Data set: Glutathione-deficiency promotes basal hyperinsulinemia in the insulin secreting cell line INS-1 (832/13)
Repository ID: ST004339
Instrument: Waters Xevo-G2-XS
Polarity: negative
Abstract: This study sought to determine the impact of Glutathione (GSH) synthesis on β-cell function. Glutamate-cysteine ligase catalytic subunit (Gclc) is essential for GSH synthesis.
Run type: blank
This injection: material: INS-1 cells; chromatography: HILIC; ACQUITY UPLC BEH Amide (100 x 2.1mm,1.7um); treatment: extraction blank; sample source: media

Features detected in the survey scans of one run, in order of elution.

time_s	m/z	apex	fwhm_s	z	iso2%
281	399.461	3.5e4	2	-	-
281	408.126	1.8e4	2	-	-
281	656.082	9.9e3	2	1	26
281	407.121	6.8e3	3	-	-
281	400.408	5.8e3	2	-	-
281	89.024	4.3e3	8	-	-
281	136.076	4.2e3	3	-	-
281	437.261	3.6e3	1	-	-
281	441.107	3.3e3	3	-	-
281	535.029	3.0e3	2	1	-
281	119.049	3.2e4	3	1	-
281	189.096	1.8e4	3	-	-
281	281.017	1.4e4	4	1	-
281	180.955	1.2e4	2	-	-
281	255.998	4.5e3	4	-	-
281	134.060	3.4e3	6	-	-
281	640.104	3.3e3	3	1	25
281	403.094	3.1e3	3	-	-
281	379.134	3.0e3	3	-	-
282	262.068	1.3e4	3	-	-
282	254.000	1.1e4	2	-	-
282	207.100	9.6e3	2	-	-
282	93.033	9.3e3	3	-	-
282	188.092	8.7e3	6	-	-
282	166.081	7.0e3	3	-	-
282	202.047	6.6e3	5	-	-
282	262.071	1.3e4	4	-	-
282	522.140	6.6e3	5	-	-
282	248.053	4.3e3	6	-	-
282	560.093	2.9e3	3	-	-
283	303.110	3.2e4	6	1	-
283	229.134	5.3e3	3	-	-
283	238.028	3.3e3	2	-	-
283	350.099	3.0e3	12	-	-
283	384.068	1.2e4	3	-	-
283	203.083	6.7e3	6	-	-
283	276.076	6.2e3	3	-	-
284	196.060	1.9e4	4	1	-
284	255.232	5.6e3	9	-	-
284	375.137	2.9e3	3	-	-
284	349.095	2.1e4	10	-	-
284	375.142	3.2e3	3	-	-
284	214.069	1.5e4	3	-	-
284	373.126	3.0e3	3	-	-
285	217.031	2.5e4	3	-	-
285	265.043	6.1e3	3	-	-
285	283.263	3.0e3	6	1	-
285	141.016	7.8e3	4	-	-
285	493.178	5.0e3	3	-	-
285	570.159	3.3e3	4	-	-
285	313.119	2.0e4	3	1	-
285	348.099	5.6e3	10	-	-
285	289.075	4.1e3	8	-	-
285	583.110	2.9e3	3	-	-
285	368.466	8.0e3	4	-	-
285	506.164	5.5e3	3	1	-
286	545.154	3.0e4	2	1	15
286	325.091	8.5e3	3	-	-
286	424.097	7.8e3	4	-	-
286	567.136	5.5e3	3	1	-
286	427.073	5.0e3	3	1	-
286	388.088	3.6e3	2	-	-
286	341.065	3.5e3	5	-	-
286	288.080	3.1e3	4	-	-
286	408.125	2.9e4	3	1	-
286	652.225	2.4e4	2	1	10
286	555.194	2.3e4	2	-	-
286	149.059	1.7e4	2	-	-
286	168.081	1.3e4	2	1	-
286	384.078	1.2e4	2	-	-
286	141.069	1.1e4	1	-	-
286	668.200	9.9e3	2	1	15
286	571.168	8.0e3	2	1	-
286	282.440	7.6e3	2	-	-
286	435.148	7.4e3	3	-	-
286	174.091	7.1e3	2	1	-
286	206.343	5.6e3	2	-	-
286	158.098	4.4e3	3	-	-
286	425.107	3.8e3	3	1	-
286	371.104	3.4e3	4	-	-
286	551.160	3.2e3	3	-	-
286	386.083	3.2e3	2	-	-
286	329.131	3.1e3	2	-	-
286	118.066	3.0e3	2	-	-
286	894.266	3.0e3	2	1	-
286	147.045	3.0e3	4	-	-
286	142.067	3.0e3	3	-	-
286	690.181	3.0e3	2	-	-
286	342.157	3.0e3	3	-	-
286	411.101	1.2e4	3	1	7
286	264.123	1.0e4	2	-	-
286	394.109	7.5e3	3	1	-
286	435.153	7.2e3	3	-	-
286	238.094	5.1e3	4	-	-
286	281.103	4.6e3	2	-	-
286	465.174	4.2e3	3	1	21
286	1024.359	4.1e3	2	-	-
286	386.078	3.7e3	2	-	-
286	716.216	3.5e3	2	-	-
286	204.100	2.8e3	2	-	-
287	493.123	3.0e4	2	1	10
287	454.132	2.0e4	3	1	-
287	229.144	7.1e3	3	-	-
287	373.080	5.1e3	1	-	-
287	470.108	4.6e3	3	-	-
287	842.236	3.0e3	2	1	-
287	357.105	3.3e4	2	1	4
288	331.092	2.7e4	4	1	3
288	306.087	1.9e4	8	-	-
288	347.067	5.7e3	2	-	-
288	183.091	5.0e3	3	-	-
288	644.146	4.0e3	3	-	-
288	629.174	2.9e3	3	-	-
288	245.092	2.3e4	3	-	-
288	321.145	1.2e4	3	1	-
288	518.129	1.1e4	4	1	7
288	516.157	8.8e3	2	-	-
288	532.135	2.9e3	2	-	-
288	133.050	2.0e4	4	-	-
288	128.784	1.6e4	2	-	-
288	132.048	5.1e3	3	-	-
288	157.097	3.9e3	4	-	-
288	517.141	3.9e3	3	-	-
288	339.068	3.7e3	2	1	-
288	446.059	3.2e3	3	-	-
289	133.052	2.2e4	3	-	-
289	430.083	1.4e4	3	1	-
289	210.037	1.1e4	4	-	-
289	279.365	8.0e3	2	-	-
289	581.105	4.6e3	2	1	-
289	597.079	4.1e3	2	-	-
289	559.112	4.1e3	2	1	27
289	284.077	8.7e3	3	-	-
290	146.045	1.5e4	3	-	-
290	297.070	3.2e4	2	1	3
290	217.004	5.9e3	2	-	-
290	491.170	5.7e3	5	1	-
290	202.027	3.0e3	4	-	-
290	464.168	8.4e3	4	-	-
290	535.207	3.8e3	3	-	-
290	562.209	3.4e3	4	-	-
290	187.008	3.0e3	3	-	-
291	214.071	1.6e4	8	-	-
291	443.164	8.7e3	1	-	-
291	404.090	1.8e4	1	-	-
291	141.016	1.3e4	3	1	-
291	292.140	7.5e3	2	1	-
291	119.071	4.3e3	2	-	-
291	130.086	2.1e4	2	1	-
291	552.217	2.0e4	1	-	-
291	573.224	1.0e4	2	1	-
291	644.265	8.9e3	2	-	-
291	600.223	7.6e3	2	-	-
291	742.301	5.6e3	2	1	-
291	587.209	4.4e3	2	-	-
291	440.150	2.9e3	3	-	-
291	498.581	1.1e4	1	-	-
291	498.686	1.0e4	1	-	-
291	995.342	9.1e3	1	1	23
291	671.268	6.9e3	2	-	-
291	766.211	3.8e3	1	-	-
291	425.142	3.7e3	1	-	-
292	541.207	2.1e4	2	1	8
292	1033.310	2.0e4	2	1	36
292	305.077	1.5e4	2	-	-
292	335.068	1.3e4	2	1	-
292	593.291	4.2e3	2	-	-
292	428.135	3.9e3	2	1	-
292	1011.320	2.9e3	3	-	-
292	773.228	1.8e4	5	1	27
292	321.093	4.0e3	1	-	-
293	475.411	3.7e4	4	1	-
293	475.588	1.1e4	3	-	-
293	751.238	5.6e3	4	-	-
293	475.693	4.3e3	3	-	-
294	219.081	3.5e3	5	-	-
294	243.697	1.0e4	2	-	-
294	177.033	6.4e3	4	-	-
294	191.049	4.9e3	4	1	-
294	106.979	7.8e3	4	1	6
294	205.065	4.1e3	4	-	-
294	236.076	3.8e3	3	-	-
295	79.956	3.6e4	5	-	-
295	242.882	2.9e4	3	-	-
296	564.224	2.1e4	2	-	-
296	595.209	4.3e3	1	-	-
296	502.755	1.1e4	2	-	-
296	573.228	4.3e3	2	-	-
296	128.034	3.4e3	2	-	-
296	357.111	3.0e3	2	-	-
296	757.533	2.5e4	1	-	-
296	499.578	1.6e4	1	-	-
296	180.066	6.3e3	3	-	-
296	1099.341	3.3e4	1	-	-
296	341.076	1.6e4	2	1	-
296	1181.349	1.3e4	1	-	-
296	257.057	1.0e4	1	-	-
296	297.048	8.6e3	2	-	-
296	130.086	8.4e3	2	-	-
296	212.223	6.9e3	2	-	-
297	1003.267	2.8e4	1	-	-
297	376.152	2.4e4	1	-	-
297	401.300	2.3e4	1	-	-
297	432.176	2.2e4	1	-	-
297	745.181	2.1e4	2	-	-
297	251.097	1.6e4	2	-	-
297	295.048	1.6e4	2	-	-
297	313.079	1.2e4	1	-	-
297	423.078	1.2e4	2	-	-
297	302.080	1.0e4	2	-	-
297	201.025	7.5e3	5	-	-
297	683.158	6.4e3	2	-	-
297	634.222	5.8e3	2	-	-
297	765.165	4.4e3	1	-	-
297	116.069	3.6e3	2	-	-
297	849.147	3.6e3	1	-	-
297	847.171	3.5e3	1	-	-
297	408.124	3.5e3	1	-	-
297	544.193	3.4e3	1	-	-
297	483.324	3.6e4	1	-	-
297	281.106	2.8e4	2	1	-
297	505.081	1.4e4	2	-	-
297	360.127	1.1e4	4	-	-
297	1013.159	1.1e4	1	-	-
297	1095.160	1.0e4	1	-	-
297	671.070	9.7e3	2	-	-
297	1177.165	9.0e3	1	-	-
297	931.151	8.6e3	2	-	-
297	172.097	8.3e3	3	-	-
297	198.074	6.6e3	3	-	-
297	991.196	4.9e3	2	-	-
297	589.065	4.0e3	2	-	-
297	835.078	3.5e4	2	1	-
297	753.073	2.6e4	2	1	-
297	565.344	2.4e4	1	-	-
297	292.140	1.5e4	3	1	-
297	587.083	1.3e4	2	-	-
297	669.092	1.1e4	2	-	-
297	751.090	6.2e3	1	-	-
297	1187.059	4.9e3	2	-	-
297	444.082	4.3e3	5	-	-
298	999.085	3.7e4	2	1	-
298	1081.089	3.6e4	2	1	-
298	1163.092	3.2e4	2	1	-
298	442.129	6.9e3	4	-	-
298	778.969	6.7e3	3	-	-
298	1062.947	6.4e3	3	-	-
298	396.973	5.9e3	3	-	-
298	912.957	4.8e3	4	-	-
298	696.955	4.6e3	8	-	-
298	980.940	3.8e3	2	-	-
298	248.150	3.4e3	3	-	-
298	365.029	2.8e3	2	-	-
298	427.016	3.5e4	9	1	-
298	1090.978	2.9e4	5	1	-
298	560.977	2.7e4	6	1	8
298	456.145	2.5e4	3	1	-
298	710.969	2.3e4	6	1	-
298	1008.973	2.1e4	4	1	21
298	1076.963	1.8e4	3	1	-
298	1158.963	1.7e4	4	1	-
298	628.966	1.3e4	6	1	-
298	994.962	1.2e4	3	1	-
298	926.969	1.1e4	4	-	-
298	263.010	8.9e3	4	-	-
298	495.006	8.9e3	5	-	-
298	1144.946	6.4e3	4	1	-
298	413.002	6.2e3	6	-	-
298	524.130	6.0e3	3	-	-
298	478.127	5.9e3	4	-	-
298	478.975	5.6e3	3	-	-
298	825.977	4.6e3	3	-	-
298	546.960	4.5e3	6	-	-
298	791.986	4.5e3	3	-	-
298	330.997	4.0e3	5	-	-
298	526.085	3.6e3	5	-	-
298	928.973	3.4e3	5	-	-
298	844.964	3.1e3	4	-	-
298	690.100	3.1e3	3	-	-
298	792.973	3.4e4	6	1	-
298	538.146	1.6e4	3	1	-
298	620.152	1.5e4	4	1	-
298	194.987	1.2e4	10	-	-
298	577.004	1.0e4	10	-	-
298	560.130	8.6e3	4	-	-
298	860.963	8.5e3	6	-	-
298	263.013	8.4e3	6	-	-
298	784.161	7.9e3	3	-	-
298	606.135	5.9e3	4	-	-
298	832.984	5.2e3	4	-	-
298	362.981	5.1e3	16	-	-
298	907.985	4.9e3	4	-	-
298	914.988	4.6e3	8	-	-
298	510.024	4.5e3	14	-	-
298	873.990	4.3e3	4	-	-
298	955.989	4.1e3	12	-	-
298	396.123	3.8e3	4	-	-
298	1071.984	3.6e3	3	-	-
298	989.986	3.4e3	4	1	-
298	1064.975	3.3e3	4	-	-
298	608.091	3.3e3	6	-	-
298	493.993	3.2e3	13	-	-
298	743.972	3.0e3	2	-	-
298	772.102	2.9e3	3	-	-
299	1139.131	3.3e4	4	1	12
299	1172.981	2.7e4	8	1	15
299	591.017	2.5e4	3	1	-
299	807.993	2.0e4	11	1	-
299	702.156	1.1e4	4	1	-
299	1054.999	1.1e4	2	-	-
299	143.020	1.0e4	23	-	-
299	659.000	1.0e4	5	-	-
299	642.134	9.9e3	4	-	-
299	1024.971	9.4e3	8	-	-
299	724.138	5.7e3	3	-	-
299	246.981	5.6e3	7	-	-
299	996.993	5.2e3	2	-	-
299	866.163	5.0e3	4	-	-
299	1119.994	4.1e3	10	-	-
299	948.169	3.9e3	4	-	-
299	1088.984	3.2e3	4	-	-
299	440.090	3.2e3	3	-	-
299	740.003	3.7e4	8	-	-
299	373.205	3.7e4	9	-	-
299	688.137	5.6e3	3	-	-
299	806.141	4.6e3	4	-	-
299	1153.991	3.8e3	6	-	-
299	1092.972	3.7e3	8	-	-
299	1120.989	3.2e4	12	1	-
299	291.181	1.4e4	6	-	-
299	698.015	4.6e3	2	-	-
299	447.032	4.4e3	12	-	-
299	1037.995	3.8e3	13	-	-
299	785.167	3.1e3	3	-	-
299	758.979	3.1e3	11	-	-
299	347.013	3.0e3	2	-	-
300	524.003	2.0e4	19	-	-
300	526.984	6.0e3	3	-	-
300	593.027	4.9e3	3	-	-
300	996.990	4.3e3	10	-	-
300	1072.984	3.8e3	9	-	-
300	676.975	3.6e3	13	-	-
300	411.990	2.9e3	6	-	-
300	1188.976	7.4e3	10	-	-
300	1106.969	7.3e3	7	-	-
300	1004.988	6.7e3	19	-	-
300	187.072	6.1e3	2	-	-
300	676.979	3.4e3	2	-	-
300	1086.985	8.6e3	11	-	-
300	793.975	4.2e3	9	1	-
300	840.980	4.1e3	20	-	-
300	1108.976	4.0e3	3	-	-
300	896.000	3.7e3	10	-	-
300	1060.017	3.2e3	2	-	-
300	1085.029	3.1e3	2	-	-
301	922.981	5.4e3	9	-	-
301	444.983	5.9e3	20	-	-
301	540.026	4.2e3	3	-	-
301	280.976	4.2e3	2	-	-
301	692.994	3.4e3	8	-	-
301	537.435	1.3e4	11	-	-
301	359.998	7.9e3	15	1	-
301	1168.997	7.9e3	4	1	43
301	1002.010	6.4e3	6	-	-
301	1190.997	4.1e3	4	-	-
301	478.977	3.8e3	4	-	-
301	1142.011	3.4e3	4	-	-
302	754.996	2.6e4	12	1	-
302	619.476	1.8e4	12	-	-
302	1083.010	1.6e4	17	-	-
302	619.141	9.5e3	8	-	-
302	608.989	8.4e3	12	-	-
302	1121.991	7.8e3	16	-	-
302	920.003	6.4e3	5	-	-
302	838.003	5.6e3	11	-	-
302	1001.999	5.5e3	2	-	-
302	1160.992	4.2e3	6	-	-
302	1185.011	3.9e3	11	-	-
302	906.008	3.9e3	10	-	-
302	1138.011	3.5e3	6	-	-
302	306.202	1.6e4	18	-	-
302	540.019	4.9e3	3	-	-
302	921.022	3.7e3	5	-	-
302	965.057	3.4e3	3	-	-
303	690.993	1.0e4	20	-	-
303	1102.010	6.2e3	18	-	-
303	1084.019	5.6e3	4	-	-
303	906.019	4.0e3	3	-	-
303	1016.028	2.3e4	8	1	-
303	457.017	2.1e4	19	-	-
303	1099.034	6.6e3	17	-	-
303	1142.017	3.3e3	2	2	-
304	698.025	3.6e4	4	-	-
304	452.011	2.4e4	5	-	-
304	837.000	2.4e4	13	-	-
304	919.003	2.4e4	16	-	-
304	1001.005	1.8e4	17	-	-
304	1165.013	1.4e4	17	1	21
304	935.021	8.8e3	11	-	-
304	593.021	6.9e3	8	-	-
